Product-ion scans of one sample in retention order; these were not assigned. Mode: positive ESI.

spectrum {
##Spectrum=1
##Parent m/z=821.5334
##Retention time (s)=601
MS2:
191.107 / 46
203.063 / 45
226.957 / 50
229.039 / 40
241.081 / 40
286.113 / 53
331.157 / 44
336.836 / 43
393.186 / 100
401.224 / 48
411.349 / 40
414.269 / 45
471.096 / 41
493.129 / 44
524.832 / 48
534.019 / 49
537.967 / 45
575.354 / 45
735.437 / 52
760.992 / 58
812.441 / 44
819.506 / 62
}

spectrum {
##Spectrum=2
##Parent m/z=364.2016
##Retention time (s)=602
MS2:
109.101 / 10
151.113 / 10
158.965 / 36
159.970 / 14
189.162 / 13
222.137 / 10
226.950 / 78
232.979 / 9
246.217 / 10
270.246 / 10
295.124 / 11
302.238 / 12
302.743 / 11
303.225 / 9
305.246 / 100
306.069 / 9
306.251 / 18
307.253 / 11
310.168 / 10
312.946 / 10
361.136 / 10
362.199 / 13
}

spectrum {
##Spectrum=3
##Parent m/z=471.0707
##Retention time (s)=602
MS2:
116.054 / 36
117.045 / 32
135.005 / 39
172.119 / 89
200.956 / 41
226.949 / 43
247.274 / 38
265.188 / 39
269.129 / 37
270.980 / 29
282.112 / 30
282.319 / 32
317.205 / 41
329.255 / 35
381.304 / 30
405.214 / 30
427.306 / 37
467.278 / 29
468.810 / 74
469.289 / 100
469.326 / 32
469.387 / 99
}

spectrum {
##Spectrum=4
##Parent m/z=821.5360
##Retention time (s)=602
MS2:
121.101 / 59
129.987 / 62
158.962 / 90
200.956 / 52
217.119 / 46
220.113 / 55
226.952 / 100
226.973 / 50
243.931 / 49
265.974 / 82
319.029 / 60
359.233 / 53
431.177 / 46
456.843 / 47
465.121 / 61
540.355 / 47
551.301 / 49
787.050 / 50
809.846 / 47
817.515 / 60
818.546 / 52
818.651 / 63
}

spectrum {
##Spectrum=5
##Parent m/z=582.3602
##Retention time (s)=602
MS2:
107.082 / 64
164.152 / 57
166.095 / 56
175.114 / 53
175.957 / 72
206.076 / 60
241.127 / 52
242.002 / 49
289.261 / 62
301.212 / 51
311.270 / 53
329.833 / 49
425.285 / 60
447.927 / 63
479.362 / 49
488.817 / 49
492.546 / 49
513.350 / 54
533.362 / 77
542.494 / 51
579.499 / 78
580.353 / 100
}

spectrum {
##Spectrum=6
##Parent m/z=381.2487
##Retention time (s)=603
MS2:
109.105 / 70
128.950 / 69
158.970 / 70
216.984 / 59
227.948 / 67
243.931 / 77
247.092 / 55
269.204 / 67
306.249 / 67
311.080 / 64
312.985 / 100
317.283 / 69
338.192 / 63
339.181 / 91
363.271 / 66
365.318 / 64
378.286 / 80
}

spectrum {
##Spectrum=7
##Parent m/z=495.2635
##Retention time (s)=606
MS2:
108.079 / 100
128.048 / 25
136.121 / 25
199.071 / 34
225.964 / 34
226.957 / 38
243.251 / 34
268.956 / 30
270.289 / 26
273.949 / 24
303.156 / 26
413.264 / 40
414.273 / 63
423.167 / 31
429.279 / 46
453.211 / 35
456.138 / 28
457.122 / 25
475.328 / 34
476.314 / 28
492.252 / 33
492.545 / 28
}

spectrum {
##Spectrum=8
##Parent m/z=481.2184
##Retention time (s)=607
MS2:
109.070 / 3
149.026 / 4
165.091 / 2
171.122 / 2
189.058 / 3
189.160 / 3
190.020 / 3
245.070 / 3
265.143 / 2
301.144 / 7
391.280 / 2
395.439 / 3
404.203 / 2
413.268 / 100
414.270 / 38
415.204 / 2
415.269 / 7
431.287 / 3
441.303 / 4
449.374 / 2
464.511 / 2
479.473 / 3
}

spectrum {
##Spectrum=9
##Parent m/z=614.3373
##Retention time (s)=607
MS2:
113.134 / 23
149.025 / 32
158.965 / 26
204.005 / 20
206.967 / 19
206.991 / 20
226.951 / 100
233.010 / 23
235.023 / 26
249.041 / 23
301.002 / 40
319.009 / 19
326.977 / 35
344.992 / 35
346.987 / 36
363.000 / 20
363.187 / 26
413.268 / 20
457.124 / 30
558.325 / 22
558.822 / 20
611.925 / 20
}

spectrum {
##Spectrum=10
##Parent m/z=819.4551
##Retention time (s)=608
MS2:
132.089 / 2
158.965 / 8
226.951 / 8
362.931 / 5
413.267 / 3
414.270 / 2
427.273 / 3
429.241 / 100
430.244 / 31
430.913 / 6
431.188 / 3
431.242 / 15
432.238 / 4
}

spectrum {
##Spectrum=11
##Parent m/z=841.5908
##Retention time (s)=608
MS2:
157.092 / 7
158.960 / 10
222.867 / 8
226.950 / 32
243.941 / 11
301.140 / 18
353.120 / 7
413.266 / 100
414.268 / 25
415.273 / 9
430.912 / 10
447.297 / 7
447.949 / 8
448.792 / 8
450.357 / 9
451.375 / 74
452.384 / 24
453.382 / 7
454.419 / 7
455.275 / 20
455.309 / 15
702.869 / 9
}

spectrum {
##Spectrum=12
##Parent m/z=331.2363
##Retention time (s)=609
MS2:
122.925 / 63
123.117 / 72
124.936 / 69
129.988 / 69
139.985 / 55
160.976 / 72
175.067 / 89
176.994 / 56
193.120 / 69
201.078 / 51
222.001 / 93
261.135 / 73
262.119 / 59
285.179 / 61
287.158 / 66
289.052 / 59
308.899 / 52
314.032 / 58
329.083 / 65
329.160 / 100
329.196 / 52
329.248 / 94
}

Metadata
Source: Cyanobacteria
MS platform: maXis
Preparation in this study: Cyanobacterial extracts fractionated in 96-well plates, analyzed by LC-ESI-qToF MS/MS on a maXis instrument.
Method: LC-ESI-qToF MS/MS, maXis
Dataset: Cyanobacteria
